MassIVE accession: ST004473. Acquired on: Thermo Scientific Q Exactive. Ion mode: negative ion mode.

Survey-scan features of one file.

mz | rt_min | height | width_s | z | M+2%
873.343 | 7.00 | 1.9e5 | 13 | - | -
569.995 | 7.00 | 1.9e5 | 17 | - | -
802.006 | 7.00 | 1.8e5 | 36 | - | -
568.996 | 7.00 | 1.8e5 | 28 | - | -
464.321 | 7.00 | 1.8e5 | 20 | - | -
781.010 | 7.00 | 1.7e5 | 18 | 1 | -
767.337 | 7.00 | 1.7e5 | 16 | - | -
802.672 | 7.00 | 1.7e5 | 37 | - | -
166.009 | 7.00 | 1.7e5 | 10 | - | -
496.328 | 7.00 | 1.6e5 | 33 | - | -
459.994 | 7.00 | 1.6e5 | 50 | - | -
874.008 | 7.00 | 1.6e5 | 14 | - | -
409.321 | 7.00 | 1.6e5 | 27 | - | -
606.328 | 7.00 | 1.6e5 | 16 | - | -
482.655 | 7.00 | 1.6e5 | 16 | - | -
518.655 | 7.00 | 1.6e5 | 23 | 3 | -
677.667 | 7.00 | 1.6e5 | 17 | - | -
658.667 | 7.00 | 1.5e5 | 47 | - | -
333.477 | 7.00 | 1.5e5 | 23 | - | -
942.016 | 7.00 | 1.3e5 | 21 | 1 | -
658.001 | 7.00 | 1.3e5 | 37 | - | -
838.506 | 7.00 | 1.3e5 | 28 | 1 | -
554.657 | 7.00 | 1.3e5 | 17 | - | -
840.670 | 7.00 | 1.3e5 | 18 | 3 | -
675.004 | 7.00 | 1.3e5 | 11 | - | -
587.996 | 7.00 | 1.2e5 | 36 | - | -
728.672 | 7.00 | 1.2e5 | 14 | - | -
768.001 | 7.00 | 1.1e5 | 26 | - | -
758.502 | 7.00 | 1.1e5 | 13 | - | -
764.008 | 7.00 | 1.1e5 | 13 | - | -
549.997 | 7.00 | 1.1e5 | 34 | - | -
176.953 | 7.00 | 1.1e5 | 18 | - | -
875.339 | 7.00 | 1.1e5 | 39 | - | -
143.970 | 7.00 | 1.0e5 | 13 | - | -
657.336 | 7.00 | 1.0e5 | 47 | - | -
546.489 | 7.00 | 9.8e4 | 16 | - | -
764.674 | 7.00 | 9.8e4 | 28 | - | -
329.982 | 7.00 | 9.6e4 | 34 | - | -
925.679 | 7.00 | 9.1e4 | 67 | - | -
468.981 | 7.00 | 9.0e4 | 26 | - | -
928.342 | 7.00 | 8.8e4 | 49 | - | -
141.973 | 7.00 | 8.8e4 | 39 | - | -
838.340 | 7.00 | 8.4e4 | 36 | - | -
464.486 | 7.00 | 7.8e4 | 13 | - | -
661.995 | 7.00 | 6.1e4 | 17 | - | -
352.989 | 7.03 | 4.0e5 | 31 | - | -
596.497 | 7.03 | 3.9e5 | 10 | - | -
500.988 | 7.03 | 3.8e5 | 30 | - | -
252.974 | 7.03 | 3.7e5 | 50 | - | -
597.495 | 7.03 | 3.5e5 | 11 | 1 | 41
516.659 | 7.03 | 3.0e5 | 49 | 3 | -
595.498 | 7.03 | 3.0e5 | 24 | - | -
481.323 | 7.03 | 2.8e5 | 34 | - | -
730.003 | 7.03 | 2.7e5 | 28 | 1 | 68
622.000 | 7.03 | 2.5e5 | 18 | - | -
380.490 | 7.03 | 2.4e5 | 47 | - | -
624.996 | 7.03 | 2.4e5 | 18 | - | -
544.492 | 7.03 | 2.4e5 | 37 | - | -
428.986 | 7.03 | 2.2e5 | 24 | - | -
359.979 | 7.03 | 2.2e5 | 21 | - | -
277.478 | 7.03 | 2.1e5 | 21 | - | -
692.006 | 7.03 | 2.1e5 | 16 | - | -
660.664 | 7.03 | 2.1e5 | 14 | - | -
501.654 | 7.03 | 2.1e5 | 17 | - | -
801.340 | 7.03 | 2.1e5 | 14 | - | -
481.989 | 7.03 | 2.1e5 | 20 | - | -
304.979 | 7.03 | 2.0e5 | 18 | - | -
640.334 | 7.03 | 2.0e5 | 17 | - | -
731.335 | 7.03 | 1.9e5 | 13 | - | -
567.998 | 7.03 | 1.9e5 | 6 | - | -
215.129 | 7.03 | 1.9e5 | 17 | - | -
594.500 | 7.03 | 1.9e5 | 17 | - | -
605.663 | 7.03 | 1.8e5 | 21 | - | -
125.097 | 7.03 | 1.8e5 | 18 | - | -
541.496 | 7.03 | 1.8e5 | 16 | - | -
676.334 | 7.03 | 1.8e5 | 23 | - | -
871.345 | 7.03 | 1.6e5 | 7 | - | -
406.991 | 7.03 | 1.6e5 | 61 | - | -
360.978 | 7.03 | 1.6e5 | 21 | - | -
545.490 | 7.03 | 1.6e5 | 38 | - | -
172.098 | 7.03 | 1.6e5 | 23 | - | -
765.340 | 7.03 | 1.5e5 | 8 | - | -
979.347 | 7.03 | 1.5e5 | 16 | - | -
698.662 | 7.03 | 1.5e5 | 16 | - | -
411.318 | 7.03 | 1.5e5 | 7 | - | -
307.974 | 7.03 | 1.5e5 | 47 | - | -
433.493 | 7.03 | 1.5e5 | 17 | - | -
621.002 | 7.03 | 1.4e5 | 10 | - | -
729.338 | 7.03 | 1.4e5 | 21 | - | -
425.658 | 7.03 | 1.4e5 | 23 | - | -
479.327 | 7.03 | 1.4e5 | 47 | - | -
429.651 | 7.03 | 1.4e5 | 41 | - | -
834.679 | 7.03 | 1.4e5 | 20 | - | -
223.074 | 7.03 | 1.3e5 | 8 | - | -
926.344 | 7.03 | 1.3e5 | 17 | - | -
588.661 | 7.03 | 1.3e5 | 17 | - | -
534.326 | 7.03 | 1.3e5 | 7 | - | -
178.950 | 7.03 | 1.2e5 | 50 | - | -
678.998 | 7.03 | 1.1e5 | 24 | - | -
804.669 | 7.03 | 1.1e5 | 21 | - | -
502.320 | 7.03 | 1.1e5 | 10 | - | -
486.496 | 7.03 | 1.1e5 | 18 | - | -
328.983 | 7.03 | 1.1e5 | 14 | - | -
804.003 | 7.03 | 1.0e5 | 51 | - | -
593.501 | 7.03 | 1.0e5 | 7 | - | -
980.013 | 7.03 | 1.0e5 | 18 | - | -
728.007 | 7.03 | 1.0e5 | 21 | - | -
918.509 | 7.03 | 9.9e4 | 46 | - | -
820.339 | 7.03 | 9.5e4 | 27 | - | -
330.980 | 7.03 | 9.3e4 | 30 | - | -
192.067 | 7.03 | 9.2e4 | 23 | - | -
194.976 | 7.03 | 9.0e4 | 41 | - | -
799.343 | 7.03 | 8.8e4 | 13 | - | -
201.967 | 7.03 | 8.8e4 | 47 | - | -
129.940 | 7.03 | 8.4e4 | 20 | - | -
755.507 | 7.03 | 7.1e4 | 17 | - | -
978.016 | 7.03 | 6.5e4 | 11 | - | -
132.030 | 7.03 | 6.4e4 | 13 | - | -
158.046 | 7.03 | 6.4e4 | 16 | - | -
108.029 | 7.05 | 3.6e5 | 11 | - | -
99.009 | 7.05 | 3.5e5 | 11 | - | -
129.019 | 7.05 | 3.4e5 | 20 | - | -
201.113 | 7.05 | 3.0e5 | 14 | - | -
622.999 | 7.05 | 2.7e5 | 17 | - | -
115.004 | 7.05 | 1.9e5 | 18 | - | -
291.210 | 7.05 | 1.8e5 | 8 | - | -
625.994 | 7.05 | 1.8e5 | 16 | 1 | -
157.051 | 7.05 | 1.5e5 | 20 | - | -
146.046 | 7.05 | 1.5e5 | 14 | - | -
319.241 | 7.05 | 1.4e5 | 11 | - | -
170.046 | 7.05 | 8.2e4 | 17 | - | -
917.511 | 7.05 | 8.1e4 | 11 | - | -
197.958 | 7.05 | 7.4e4 | 184 | - | -
122.045 | 7.05 | 7.3e4 | 10 | - | -
160.061 | 7.05 | 6.6e4 | 13 | - | -
180.947 | 7.05 | 5.8e4 | 21 | - | -
198.954 | 7.07 | 3.9e5 | 17 | - | -
329.093 | 7.07 | 3.8e5 | 11 | - | -
158.082 | 7.07 | 3.4e5 | 21 | - | -
185.082 | 7.07 | 2.3e5 | 34 | - | -
165.078 | 7.07 | 2.0e5 | 14 | - | -
143.035 | 7.07 | 1.5e5 | 20 | - | -
144.030 | 7.07 | 1.2e5 | 27 | - | -
156.030 | 7.07 | 1.1e5 | 23 | - | -
97.066 | 7.07 | 9.3e4 | 18 | - | -
121.033 | 7.07 | 9.2e4 | 7 | - | -
171.078 | 7.07 | 9.1e4 | 14 | - | -
170.082 | 7.07 | 8.4e4 | 23 | - | -
112.015 | 7.07 | 8.3e4 | 11 | - | -
184.061 | 7.07 | 7.9e4 | 21 | - | -
201.077 | 7.07 | 7.7e4 | 14 | - | -
111.082 | 7.07 | 7.7e4 | 10 | - | -
77.015 | 7.10 | 3.0e5 | 21 | - | -
144.870 | 7.10 | 1.3e5 | 13 | - | -
200.932 | 7.10 | 1.2e5 | 13 | - | -
113.061 | 7.10 | 1.0e5 | 40 | - | -
127.076 | 7.10 | 1.0e5 | 46 | - | -
198.935 | 7.10 | 7.9e4 | 16 | - | -
96.922 | 7.12 | 4.1e5 | 18 | - | -
98.025 | 7.12 | 3.5e5 | 31 | - | -
130.051 | 7.12 | 2.7e5 | 31 | - | -
144.067 | 7.12 | 2.5e5 | 24 | - | -
127.015 | 7.12 | 2.3e5 | 128 | - | -
171.066 | 7.12 | 2.0e5 | 27 | - | -
157.087 | 7.12 | 2.0e5 | 210 | - | -
143.071 | 7.12 | 2.0e5 | 94 | - | -
137.024 | 7.12 | 1.5e5 | 46 | - | -
146.867 | 7.12 | 1.4e5 | 13 | - | -
129.050 | 7.12 | 1.4e5 | 56 | - | -
215.010 | 7.12 | 1.2e5 | 46 | - | -
186.114 | 7.12 | 1.1e5 | 33 | - | -
112.040 | 7.12 | 1.1e5 | 17 | - | -
118.051 | 7.12 | 9.8e4 | 58 | - | -
271.228 | 7.12 | 8.1e4 | 56 | - | -
199.098 | 7.12 | 8.0e4 | 34 | - | -
141.092 | 7.12 | 7.3e4 | 69 | - | -
126.056 | 7.12 | 6.9e4 | 17 | - | -
111.009 | 7.12 | 6.0e4 | 32 | - | -
192.959 | 7.12 | 5.1e4 | 17 | - | -
129.056 | 7.14 | 4.3e5 | 125 | - | -
179.038 | 7.14 | 3.5e5 | 7 | - | -
258.921 | 7.14 | 3.4e5 | 16 | - | -
126.031 | 7.14 | 3.2e5 | 33 | - | -
171.103 | 7.14 | 3.1e5 | 167 | 1 | -
227.202 | 7.14 | 2.8e5 | 170 | - | -
99.009 | 7.14 | 2.2e5 | 14 | - | -
158.061 | 7.14 | 2.2e5 | 32 | - | -
218.094 | 7.14 | 2.1e5 | 52 | - | -
118.969 | 7.14 | 1.8e5 | 51 | - | -
297.244 | 7.14 | 1.6e5 | 52 | - | -
276.932 | 7.14 | 1.5e5 | 14 | - | -
130.889 | 7.14 | 1.4e5 | 9 | - | -
128.892 | 7.14 | 1.2e5 | 10 | - | -
257.925 | 7.14 | 1.1e5 | 9 | - | -
252.942 | 7.14 | 1.1e5 | 11 | - | -
122.025 | 7.14 | 1.0e5 | 11 | - | -
220.971 | 7.14 | 9.7e4 | 13 | - | -
464.302 | 7.14 | 9.4e4 | 9 | - | -
114.020 | 7.14 | 9.1e4 | 98 | - | -
248.973 | 7.14 | 8.7e4 | 114 | - | -
130.034 | 7.14 | 8.6e4 | 145 | - | -
110.899 | 7.14 | 8.5e4 | 9 | - | -
185.118 | 7.14 | 7.3e4 | 129 | - | -
295.228 | 7.14 | 7.3e4 | 40 | - | -
102.056 | 7.14 | 7.1e4 | 71 | - | -
127.040 | 7.14 | 7.0e4 | 118 | - | -
99.045 | 7.14 | 6.6e4 | 52 | - | -
72.993 | 7.14 | 5.3e4 | 54 | - | -
227.129 | 7.14 | 5.3e4 | 17 | - | -
153.031 | 7.14 | 5.0e4 | 23 | - | -
171.056 | 7.14 | 5.0e4 | 7 | - | -
297.153 | 7.14 | 4.7e4 | 81 | - | -
128.072 | 7.14 | 4.0e4 | 27 | - | -
254.939 | 7.14 | 3.9e4 | 7 | - | -
138.056 | 7.17 | 4.0e5 | 13 | - | -
173.004 | 7.17 | 4.0e5 | 13 | - | -
236.045 | 7.17 | 3.7e5 | 11 | - | -
206.040 | 7.17 | 3.6e5 | 9 | - | -
157.908 | 7.17 | 3.5e5 | 7 | - | -
98.967 | 7.17 | 3.1e5 | 26 | - | -
130.957 | 7.17 | 2.8e5 | 16 | - | -
164.839 | 7.17 | 2.7e5 | 9 | - | -
74.024 | 7.17 | 2.7e5 | 35 | - | -
287.034 | 7.17 | 2.4e5 | 7 | - | -
276.978 | 7.17 | 2.0e5 | 7 | - | -
144.045 | 7.17 | 1.7e5 | 35 | - | -
312.909 | 7.17 | 1.7e5 | 16 | 1 | 46
89.043 | 7.17 | 1.5e5 | 33 | - | -
225.026 | 7.17 | 1.5e5 | 9 | - | -
128.999 | 7.17 | 1.5e5 | 17 | - | -
108.045 | 7.17 | 1.4e5 | 13 | - | -
323.011 | 7.17 | 1.4e5 | 7 | - | -
132.954 | 7.17 | 1.3e5 | 21 | - | -
175.001 | 7.17 | 1.3e5 | 17 | - | -
329.923 | 7.17 | 1.2e5 | 10 | - | -
166.835 | 7.17 | 1.2e5 | 10 | - | -
269.249 | 7.17 | 1.1e5 | 136 | - | -
164.838 | 7.17 | 9.6e4 | 7 | - | -
205.047 | 7.17 | 9.1e4 | 7 | - | -
149.047 | 7.17 | 8.6e4 | 56 | - | -
300.968 | 7.17 | 8.6e4 | 7 | - | -
188.023 | 7.17 | 7.8e4 | 11 | - | -
278.975 | 7.17 | 7.7e4 | 6 | - | -
95.025 | 7.17 | 7.4e4 | 118 | - | -
166.836 | 7.17 | 7.3e4 | 10 | - | -
335.125 | 7.17 | 7.2e4 | 11 | - | -
167.997 | 7.17 | 6.7e4 | 10 | - | -
159.103 | 7.17 | 6.5e4 | 29 | - | -
125.036 | 7.17 | 6.2e4 | 121 | - | -
160.040 | 7.17 | 6.1e4 | 14 | - | -
275.982 | 7.17 | 5.9e4 | 6 | - | -
222.991 | 7.17 | 5.6e4 | 7 | - | -
208.061 | 7.17 | 5.5e4 | 6 | - | -
259.921 | 7.17 | 5.0e4 | 10 | - | -
170.024 | 7.17 | 4.9e4 | 9 | - | -
418.326 | 7.17 | 4.8e4 | 58 | - | -
104.035 | 7.17 | 4.6e4 | 14 | - | -
147.031 | 7.17 | 4.6e4 | 10 | - | -
157.062 | 7.17 | 4.5e4 | 6 | - | -
126.904 | 7.17 | 4.4e4 | 22 | - | -
107.050 | 7.17 | 4.1e4 | 29 | - | -
120.987 | 7.17 | 3.7e4 | 112 | - | -
106.041 | 7.19 | 3.3e5 | 9 | - | -
135.895 | 7.19 | 3.0e5 | 23 | - | -
105.038 | 7.19 | 2.8e5 | 72 | - | -
162.842 | 7.19 | 2.6e5 | 10 | - | -
146.025 | 7.19 | 2.2e5 | 27 | - | -
205.050 | 7.19 | 2.0e5 | 20 | - | -
152.884 | 7.19 | 1.9e5 | 17 | - | -
150.887 | 7.19 | 1.8e5 | 16 | - | -
220.031 | 7.19 | 1.7e5 | 13 | - | -
187.039 | 7.19 | 1.5e5 | 13 | - | -
132.900 | 7.19 | 1.3e5 | 22 | - | -
223.029 | 7.19 | 1.2e5 | 10 | - | -
329.082 | 7.19 | 1.2e5 | 6 | - | -
94.030 | 7.19 | 1.1e5 | 21 | - | -
137.892 | 7.19 | 1.1e5 | 20 | - | -
136.040 | 7.19 | 9.6e4 | 19 | - | -
162.020 | 7.19 | 8.9e4 | 126 | - | -
233.045 | 7.19 | 8.7e4 | 10 | - | -
192.030 | 7.19 | 7.2e4 | 10 | - | -
149.024 | 7.19 | 6.9e4 | 48 | - | -
145.041 | 7.19 | 6.7e4 | 24 | - | -
194.046 | 7.19 | 6.1e4 | 10 | - | -
137.987 | 7.19 | 6.1e4 | 11 | - | -
155.108 | 7.19 | 5.8e4 | 30 | - | -
165.837 | 7.19 | 5.6e4 | 13 | - | -
145.087 | 7.19 | 5.2e4 | 52 | - | -
123.020 | 7.19 | 5.1e4 | 10 | - | -
227.023 | 7.19 | 4.7e4 | 7 | - | -
133.014 | 7.19 | 4.2e4 | 16 | - | -
203.046 | 7.19 | 4.1e4 | 20 | - | -
226.014 | 7.19 | 4.0e4 | 9 | - | -
176.982 | 7.19 | 3.8e4 | 9 | - | -
210.932 | 7.22 | 3.8e5 | 19 | - | -
154.062 | 7.22 | 3.2e5 | 35 | - | -
74.024 | 7.22 | 2.9e5 | 79 | - | -
148.040 | 7.22 | 2.1e5 | 67 | - | -
121.033 | 7.22 | 1.3e5 | 26 | - | -
266.804 | 7.22 | 1.3e5 | 13 | - | -
210.842 | 7.22 | 1.1e5 | 14 | - | -
131.071 | 7.22 | 1.1e5 | 142 | - | -
86.025 | 7.22 | 9.7e4 | 52 | - | -
82.030 | 7.22 | 7.8e4 | 95 | - | -
213.186 | 7.22 | 7.5e4 | 153 | - | -
120.045 | 7.22 | 6.5e4 | 19 | - | -
211.947 | 7.22 | 5.9e4 | 7 | - | -
76.031 | 7.22 | 5.7e4 | 46 | - | -
189.036 | 7.22 | 5.4e4 | 9 | - | -
199.134 | 7.22 | 4.8e4 | 82 | - | -
111.045 | 7.22 | 4.6e4 | 68 | - | -
228.026 | 7.22 | 4.6e4 | 36 | - | -
173.118 | 7.22 | 4.2e4 | 42 | - | -
328.757 | 7.22 | 4.2e4 | 7 | - | -
152.047 | 7.22 | 4.1e4 | 23 | - | -
97.029 | 7.22 | 4.0e4 | 77 | - | -
130.060 | 7.22 | 4.0e4 | 7 | - | -
128.018 | 7.22 | 3.9e4 | 92 | - | -
91.030 | 7.22 | 3.9e4 | 48 | - | -
76.959 | 7.22 | 3.7e4 | 59 | - | -
112.986 | 7.24 | 3.4e5 | 126 | - | -
253.217 | 7.24 | 2.6e5 | 117 | 1 | -
270.798 | 7.24 | 1.4e5 | 13 | - | -
85.029 | 7.24 | 1.3e5 | 82 | - | -
74.962 | 7.24 | 9.9e4 | 65 | - | -
252.979 | 7.24 | 8.0e4 | 17 | - | -
182.057 | 7.24 | 6.9e4 | 35 | - | -
207.047 | 7.24 | 6.2e4 | 16 | - | -
154.881 | 7.24 | 5.9e4 | 16 | - | -
118.030 | 7.24 | 5.4e4 | 39 | - | -
212.839 | 7.24 | 5.0e4 | 14 | - | -
272.795 | 7.24 | 4.4e4 | 11 | - | -
189.861 | 7.24 | 4.0e4 | 11 | - | -
165.050 | 7.24 | 3.6e4 | 54 | - | -
250.982 | 7.26 | 2.1e5 | 19 | - | -
268.801 | 7.26 | 2.0e5 | 14 | - | -
263.064 | 7.26 | 1.5e5 | 12 | - | -
303.233 | 7.26 | 1.4e5 | 52 | - | -
280.236 | 7.26 | 1.3e5 | 40 | - | -
209.934 | 7.26 | 9.5e4 | 17 | - | -
122.025 | 7.26 | 9.2e4 | 58 | - | -
390.295 | 7.26 | 7.0e4 | 67 | - | -
213.052 | 7.26 | 6.4e4 | 20 | - | -
265.061 | 7.26 | 6.0e4 | 10 | - | -
117.075 | 7.26 | 5.7e4 | 92 | - | -
220.179 | 7.26 | 4.5e4 | 54 | - | -
315.254 | 7.26 | 4.5e4 | 32 | - | -
151.063 | 7.26 | 4.4e4 | 29 | - | -
267.233 | 7.26 | 4.3e4 | 62 | - | -
135.049 | 7.26 | 4.3e4 | 32 | - | -
211.036 | 7.26 | 4.2e4 | 27 | - | -
167.035 | 7.26 | 3.7e4 | 48 | - | -
243.082 | 7.29 | 3.6e5 | 33 | - | -
197.808 | 7.29 | 1.3e5 | 17 | - | -
110.025 | 7.29 | 7.7e4 | 33 | - | -
183.005 | 7.29 | 5.8e4 | 115 | - | -
124.040 | 7.29 | 5.0e4 | 95 | - | -
115.007 | 7.29 | 4.9e4 | 114 | - | -
89.035 | 7.29 | 4.6e4 | 30 | - | -
165.056 | 7.29 | 4.0e4 | 43 | - | -
130.060 | 7.29 | 4.0e4 | 9 | - | -
111.020 | 7.31 | 2.2e5 | 126 | - | -
137.036 | 7.31 | 1.1e5 | 40 | - | -
199.805 | 7.31 | 7.3e4 | 13 | - | -
183.069 | 7.31 | 4.2e4 | 45 | - | -
101.061 | 7.34 | 4.0e5 | 99 | - | -
389.291 | 7.34 | 2.7e5 | 114 | - | -
152.035 | 7.34 | 2.4e5 | 126 | - | -
219.175 | 7.34 | 2.3e5 | 67 | - | -
167.066 | 7.34 | 1.8e5 | 117 | - | -
269.212 | 7.34 | 1.8e5 | 59 | - | -
235.954 | 7.34 | 1.3e5 | 62 | - | -
160.842 | 7.34 | 9.8e4 | 16 | - | -
195.811 | 7.34 | 9.2e4 | 16 | - | -
162.839 | 7.34 | 9.2e4 | 17 | - | -
227.087 | 7.34 | 8.8e4 | 51 | - | -
114.056 | 7.34 | 8.4e4 | 62 | - | -
261.067 | 7.34 | 8.4e4 | 29 | - | -
327.233 | 7.34 | 8.2e4 | 55 | - | -
186.104 | 7.34 | 7.6e4 | 117 | - | -
232.925 | 7.34 | 7.4e4 | 29 | - | -
286.912 | 7.34 | 6.2e4 | 22 | - | -
172.088 | 7.34 | 4.2e4 | 42 | - | -
248.838 | 7.34 | 3.7e4 | 16 | - | -
190.879 | 7.34 | 3.6e4 | 12 | - | -
171.139 | 7.36 | 3.3e5 | 363 | - | -
199.170 | 7.36 | 2.9e5 | 357 | - | -
129.092 | 7.36 | 2.3e5 | 119 | - | -
235.072 | 7.36 | 2.1e5 | 12 | - | -
306.058 | 7.36 | 2.0e5 | 9 | - | -
176.984 | 7.36 | 1.2e5 | 13 | - | -
79.939 | 7.36 | 6.0e4 | 13 | - | -
94.951 | 7.36 | 5.7e4 | 64 | - | -
303.084 | 7.36 | 5.0e4 | 7 | - | -
250.835 | 7.36 | 4.6e4 | 19 | - | -
165.019 | 7.36 | 4.2e4 | 62 | - | -
119.947 | 7.38 | 3.8e5 | 67 | - | -
86.000 | 7.38 | 1.5e5 | 118 | - | -
113.024 | 7.38 | 8.9e4 | 124 | - | -
157.077 | 7.38 | 4.7e4 | 13 | - | -
